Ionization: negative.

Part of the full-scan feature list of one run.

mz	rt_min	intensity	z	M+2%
184.883	3.72	1.5e1	-	-
401.694	3.76	1.2e1	-	-
296.786	3.78	2.6e1	-	-
312.777	3.78	2.3e1	-	-
358.718	3.78	2.1e1	-	-
218.820	3.78	1.9e1	-	-
394.819	3.78	1.4e1	-	-
445.659	3.79	1.8e1	-	-
448.655	3.79	1.6e1	-	-
363.706	3.81	2.7e1	-	-
220.820	3.81	2.6e1	-	-
513.596	3.81	1.2e1	-	-
144.889	3.83	3.0e1	-	-
452.670	3.83	2.1e1	-	-
187.881	3.83	1.8e1	-	-
439.663	3.83	1.7e1	-	-
643.597	3.83	1.6e1	-	-
514.594	3.83	1.6e1	-	-
585.553	3.83	1.4e1	-	-
242.854	3.84	3.0e1	-	-
190.881	3.84	2.8e1	-	-
531.701	3.84	2.2e1	-	-
510.627	3.84	1.6e1	-	-
636.569	3.84	1.3e1	-	-
485.684	3.84	9.2e0	-	-
246.849	3.86	2.5e1	-	-
238.859	3.86	1.9e1	-	-
529.642	3.86	1.7e1	-	-
509.621	3.86	1.7e1	-	-
188.881	3.89	1.8e1	-	-
270.850	3.93	2.9e1	-	-
503.701	3.93	1.7e1	-	-
220.823	3.95	2.8e1	-	-
214.820	3.95	2.0e1	-	-
505.597	3.95	1.7e1	-	-
272.772	3.95	1.2e1	-	-
340.847	3.96	1.9e1	-	-
359.704	3.98	1.8e1	-	-
506.597	3.98	1.8e1	-	-
184.884	3.98	1.6e1	-	-
320.747	4.00	2.6e1	-	-
344.848	4.00	2.2e1	-	-
148.896	4.00	2.2e1	-	-
438.661	4.00	1.5e1	-	-
186.882	4.00	1.1e1	-	-
526.680	4.01	1.7e1	-	-
505.719	4.01	1.1e1	-	-
449.679	4.03	2.1e1	-	-
258.820	4.03	1.9e1	-	-
163.884	4.03	1.4e1	-	-
383.694	4.03	1.0e1	-	-
187.879	4.05	1.6e1	-	-
556.624	4.05	1.5e1	-	-
521.575	4.05	1.1e1	-	-
115.916	4.05	1.0e1	-	-
202.883	4.06	2.4e1	-	-
216.817	4.06	1.5e1	-	-
447.660	4.06	1.4e1	-	-
360.704	4.08	2.4e1	-	-
342.838	4.08	2.2e1	-	-
507.598	4.08	1.7e1	-	-
276.784	4.08	1.2e1	-	-
362.703	4.10	2.8e1	-	-
242.850	4.10	2.6e1	-	-
451.669	4.10	2.1e1	-	-
538.706	4.10	1.6e1	-	-
501.603	4.10	1.1e1	-	-
247.929	4.12	2.1e1	-	-
319.755	4.12	1.7e1	-	-
278.780	4.12	1.2e1	-	-
184.884	4.13	1.5e1	-	-
142.886	4.13	1.4e1	-	-
394.812	4.15	1.6e1	-	-
673.611	4.15	1.4e1	-	-
143.891	4.17	3.0e1	-	-
429.788	4.17	2.9e1	-	-
309.770	4.17	2.3e1	-	-
256.818	4.17	2.0e1	-	-
146.928	4.17	1.6e1	-	-
245.848	4.17	1.4e1	-	-
217.817	4.17	1.4e1	-	-
166.886	4.18	2.2e1	-	-
174.888	4.18	1.9e1	-	-
202.887	4.20	2.4e1	-	-
440.670	4.20	1.8e1	-	-
452.659	4.20	1.6e1	-	-
216.824	4.20	1.4e1	-	-
372.696	4.20	1.0e1	-	-
481.686	4.20	1.0e1	-	-
218.823	4.22	2.4e1	-	-
299.784	4.23	2.3e1	-	-
401.795	4.25	1.6e1	-	-
342.845	4.25	1.6e1	-	-
102.960	4.27	1.2e1	-	-
142.892	4.29	2.2e1	-	-
188.873	4.29	1.2e1	-	-
674.526	4.29	1.0e1	-	-
309.766	4.30	2.8e1	-	-
340.850	4.30	2.2e1	-	-
296.786	4.32	2.8e1	-	-
576.546	4.32	9.1e0	-	-
189.884	4.34	1.1e1	-	-
246.929	4.35	2.9e1	-	-
529.678	4.35	2.9e1	-	-
418.769	4.37	2.0e1	-	-
669.555	4.37	9.1e0	-	-
404.704	4.39	1.8e1	-	-
239.862	4.39	1.2e1	-	-
532.730	4.39	1.2e1	-	-
357.698	4.39	1.2e1	-	-
344.842	4.40	2.2e1	-	-
243.846	4.40	1.4e1	-	-
378.706	4.40	1.2e1	-	-
216.818	4.42	2.0e1	-	-
237.865	4.42	1.8e1	-	-
557.616	4.42	1.6e1	-	-
506.600	4.42	1.3e1	-	-
603.634	4.42	1.1e1	-	-
454.662	4.42	1.1e1	-	-
299.773	4.44	2.5e1	-	-
366.710	4.47	2.9e1	-	-
214.822	4.47	1.9e1	-	-
524.684	4.47	1.8e1	-	-
101.963	4.47	1.7e1	-	-
187.879	4.47	1.7e1	-	-
180.934	4.47	7.1e0	-	-
363.705	4.49	2.8e1	-	-
653.626	4.49	8.1e0	-	-
312.778	4.51	2.3e1	-	-
243.850	4.51	2.0e1	-	-
379.691	4.51	1.3e1	-	-
488.771	4.51	1.2e1	-	-
316.856	4.51	1.2e1	-	-
244.850	4.52	2.6e1	-	-
386.732	4.52	1.6e1	-	-
248.931	4.54	2.6e1	-	-
145.892	4.54	2.4e1	-	-
148.892	4.54	2.3e1	-	-
246.847	4.56	2.5e1	-	-
237.862	4.57	1.7e1	-	-
721.521	4.59	1.2e1	-	-
248.928	4.61	2.9e1	-	-
236.857	4.61	1.6e1	-	-
217.820	4.63	1.7e1	-	-
533.697	4.63	1.4e1	-	-
260.808	4.63	1.4e1	-	-
361.707	4.64	3.0e1	-	-
447.666	4.64	2.3e1	-	-
451.663	4.64	2.0e1	-	-
184.881	4.64	1.2e1	-	-
418.784	4.66	2.1e1	-	-
448.652	4.66	1.7e1	-	-
429.788	4.68	2.0e1	-	-
166.879	4.69	2.0e1	-	-
363.693	4.69	1.8e1	-	-
591.575	4.69	1.4e1	-	-
296.783	4.71	2.3e1	-	-
588.595	4.71	1.6e1	-	-
246.839	4.73	2.6e1	-	-
340.848	4.73	2.0e1	-	-
566.694	4.73	1.7e1	-	-
145.894	4.74	2.0e1	-	-
243.851	4.74	1.8e1	-	-
270.855	4.76	2.7e1	-	-
218.819	4.76	1.9e1	-	-
260.819	4.76	1.4e1	-	-
390.803	4.78	1.8e1	-	-
378.694	4.78	9.9e0	-	-
495.694	4.80	1.5e1	-	-
214.819	4.80	1.4e1	-	-
220.818	4.81	2.4e1	-	-
445.662	4.81	1.6e1	-	-
246.849	4.83	2.0e1	-	-
450.662	4.83	2.0e1	-	-
583.870	4.85	2.6e1	-	-
163.884	4.85	2.5e1	-	-
188.875	4.85	1.8e1	-	-
192.881	4.85	1.6e1	-	-
511.600	4.85	1.3e1	-	-
190.884	4.86	2.9e1	-	-
238.859	4.86	2.7e1	-	-
258.881	4.86	1.7e1	-	-
236.857	4.88	1.7e1	-	-
187.882	4.90	1.7e1	-	-
494.700	4.90	1.5e1	-	-
429.783	4.91	2.6e1	-	-
350.987	4.93	2.5e1	-	-
556.621	4.93	1.6e1	-	-
344.848	4.95	2.4e1	-	-
246.850	4.95	2.4e1	-	-
453.672	4.95	1.7e1	-	-
243.849	4.97	2.2e1	-	-
247.925	4.97	1.9e1	-	-
180.932	4.97	1.4e1	-	-
186.882	4.97	1.4e1	-	-
217.819	4.97	1.4e1	-	-
245.806	4.97	8.1e0	-	-
140.893	4.98	2.8e1	-	-
505.704	4.98	1.4e1	-	-
239.861	4.98	1.1e1	-	-
143.891	5.00	2.2e1	-	-
166.886	5.00	1.9e1	-	-
299.771	5.02	2.6e1	-	-
202.885	5.02	2.2e1	-	-
340.851	5.02	1.9e1	-	-
188.881	5.02	1.9e1	-	-
434.660	5.02	1.1e1	-	-
450.661	5.03	2.2e1	-	-
357.706	5.03	1.6e1	-	-
216.817	5.03	1.2e1	-	-
295.796	5.03	1.0e1	-	-
187.878	5.05	1.4e1	-	-
566.694	5.07	1.5e1	-	-
174.887	5.07	1.4e1	-	-
414.725	5.07	1.1e1	-	-
708.545	5.08	1.0e1	-	-
448.657	5.10	1.7e1	-	-
430.790	5.10	1.3e1	-	-
383.773	5.10	9.1e0	-	-
220.824	5.12	2.8e1	-	-
506.600	5.12	1.9e1	-	-
436.673	5.12	1.7e1	-	-
160.928	5.12	7.3e0	-	-
531.697	5.14	2.2e1	-	-
340.841	5.14	2.1e1	-	-
102.929	5.14	1.9e1	-	-
358.716	5.15	2.5e1	-	-
449.666	5.15	1.9e1	-	-
148.894	5.17	1.9e1	-	-
401.786	5.17	1.9e1	-	-
486.670	5.17	1.5e1	-	-
596.622	5.17	1.5e1	-	-
361.700	5.19	2.2e1	-	-
236.863	5.19	1.2e1	-	-
237.865	5.20	1.4e1	-	-
363.705	5.22	2.7e1	-	-
188.880	5.22	1.5e1	-	-
640.566	5.22	1.1e1	-	-
322.744	5.24	2.0e1	-	-
542.727	5.24	1.2e1	-	-
534.703	5.24	1.2e1	-	-
145.891	5.25	2.3e1	-	-
442.670	5.27	2.0e1	-	-
406.699	5.27	1.6e1	-	-
449.654	5.27	1.6e1	-	-
645.578	5.27	1.3e1	-	-
404.697	5.27	1.2e1	-	-
180.934	5.27	9.1e0	-	-
214.822	5.29	1.6e1	-	-
219.817	5.31	2.4e1	-	-
143.894	5.31	2.4e1	-	-
526.656	5.31	1.6e1	-	-
509.602	5.32	1.1e1	-	-
206.870	5.34	1.4e1	-	-
437.651	5.34	1.3e1	-	-
101.964	5.34	1.3e1	-	-
447.665	5.36	1.7e1	-	-
590.616	5.36	1.0e1	-	-
296.779	5.37	2.5e1	-	-
340.845	5.37	2.2e1	-	-
163.884	5.37	1.8e1	-	-
166.882	5.37	1.7e1	-	-
484.676	5.37	1.6e1	-	-
542.709	5.37	1.3e1	-	-
260.817	5.37	1.3e1	-	-
596.549	5.37	9.9e0	-	-
246.925	5.39	2.9e1	-	-
532.686	5.39	1.7e1	-	-
344.845	5.39	1.6e1	-	-
440.664	5.41	1.8e1	-	-
562.696	5.42	1.3e1	-	-
561.643	5.42	1.0e1	-	-
244.846	5.44	2.5e1	-	-
219.821	5.44	1.6e1	-	-
166.882	5.46	1.7e1	-	-
188.877	5.46	1.5e1	-	-
236.861	5.48	2.6e1	-	-
427.785	5.48	1.3e1	-	-
104.924	5.48	1.1e1	-	-
320.745	5.49	1.4e1	-	-
587.587	5.49	1.3e1	-	-
200.887	5.49	1.1e1	-	-
246.851	5.51	2.4e1	-	-
218.822	5.51	2.3e1	-	-
454.661	5.51	1.6e1	-	-
508.598	5.51	1.5e1	-	-
557.622	5.51	1.3e1	-	-
148.894	5.53	2.3e1	-	-
292.755	5.53	1.5e1	-	-
189.882	5.53	1.2e1	-	-
257.818	5.53	1.1e1	-	-
174.888	5.53	1.0e1	-	-
551.695	5.53	7.1e0	-	-
242.853	5.54	2.9e1	-	-
529.667	5.54	2.6e1	-	-
401.788	5.54	2.0e1	-	-
204.876	5.54	1.2e1	-	-
222.817	5.56	1.9e1	-	-
189.877	5.56	1.3e1	-	-
252.848	5.56	9.1e0	-	-
418.778	5.59	1.6e1	-	-
214.820	5.59	1.6e1	-	-
184.888	5.59	1.4e1	-	-
246.932	5.61	2.5e1	-	-
296.786	5.61	2.2e1	-	-
217.824	5.61	1.7e1	-	-
316.752	5.61	1.7e1	-	-
505.601	5.61	1.5e1	-	-
597.566	5.61	1.3e1	-	-
502.591	5.61	1.2e1	-	-
522.605	5.61	8.4e0	-	-
429.783	5.63	2.5e1	-	-
320.740	5.63	1.6e1	-	-
394.805	5.63	1.3e1	-	-
399.696	5.63	9.7e0	-	-
500.670	5.63	9.5e0	-	-
445.666	5.65	1.7e1	-	-
367.717	5.65	1.6e1	-	-
219.820	5.65	1.6e1	-	-
502.591	5.65	1.2e1	-	-
496.721	5.66	2.6e1	-	-
102.934	5.66	2.4e1	-	-
163.886	5.66	2.0e1	-	-
645.601	5.66	1.7e1	-	-
186.882	5.66	1.4e1	-	-
101.964	5.66	1.3e1	-	-
450.661	5.68	2.5e1	-	-
214.823	5.68	1.5e1	-	-
562.685	5.68	1.4e1	-	-
123.963	5.68	6.0e0	-	-
270.852	5.70	2.4e1	-	-
222.821	5.70	2.0e1	-	-
481.704	5.70	1.1e1	-	-
360.714	5.71	2.9e1	-	-
342.841	5.73	2.2e1	-	-
480.675	5.73	1.6e1	-	-
484.655	5.73	1.3e1	-	-
244.847	5.75	2.3e1	-	-
442.679	5.75	2.1e1	-	-
366.725	5.76	2.4e1	-	-
187.884	5.76	1.9e1	-	-
166.886	5.76	1.7e1	-	-
531.695	5.76	1.6e1	-	-
146.930	5.76	1.6e1	-	-
262.814	5.76	1.3e1	-	-
358.707	5.78	1.9e1	-	-
100.931	5.78	1.1e1	-	-
506.610	5.80	1.5e1	-	-
583.578	5.80	1.4e1	-	-
402.796	5.80	7.1e0	-	-
447.662	5.82	1.8e1	-	-
216.816	5.82	1.5e1	-	-
562.693	5.82	1.0e1	-	-
184.883	5.83	1.8e1	-	-
314.752	5.83	1.6e1	-	-
246.926	5.85	2.5e1	-	-
401.792	5.85	1.6e1	-	-
192.885	5.85	1.6e1	-	-
490.768	5.85	1.3e1	-	-
116.923	5.87	2.8e1	-	-
143.891	5.87	2.7e1	-	-
320.742	5.87	2.4e1	-	-
392.809	5.87	2.0e1	-	-
237.861	5.87	1.8e1	-	-
591.607	5.87	1.3e1	-	-
218.819	5.88	2.4e1	-	-
238.854	5.88	2.3e1	-	-
595.545	5.88	1.7e1	-	-
258.820	5.88	1.6e1	-	-
180.854	5.88	1.4e1	-	-
239.871	5.90	1.3e1	-	-
601.610	5.90	9.2e0	-	-
174.891	5.92	1.8e1	-	-
247.934	5.92	1.7e1	-	-
300.859	5.92	7.5e0	-	-
148.896	5.95	2.4e1	-	-
360.707	5.95	2.4e1	-	-
509.595	5.95	1.6e1	-	-
242.854	5.97	2.8e1	-	-
219.818	5.97	1.8e1	-	-
316.853	5.97	1.5e1	-	-
635.560	5.97	1.1e1	-	-
566.688	5.97	1.0e1	-	-
218.822	5.99	2.7e1	-	-
217.819	5.99	2.3e1	-	-
206.872	5.99	1.1e1	-	-
407.698	5.99	1.1e1	-	-
189.883	5.99	9.1e0	-	-
202.882	6.00	2.7e1	-	-
344.841	6.00	2.2e1	-	-
375.696	6.00	1.4e1	-	-
442.668	6.02	1.6e1	-	-
552.614	6.02	1.4e1	-	-
312.774	6.04	2.5e1	-	-
449.664	6.04	2.2e1	-	-
640.593	6.04	1.7e1	-	-
429.782	6.05	2.9e1	-	-
245.814	6.05	1.4e1	-	-
599.546	6.05	1.1e1	-	-
219.854	6.05	1.1e1	-	-
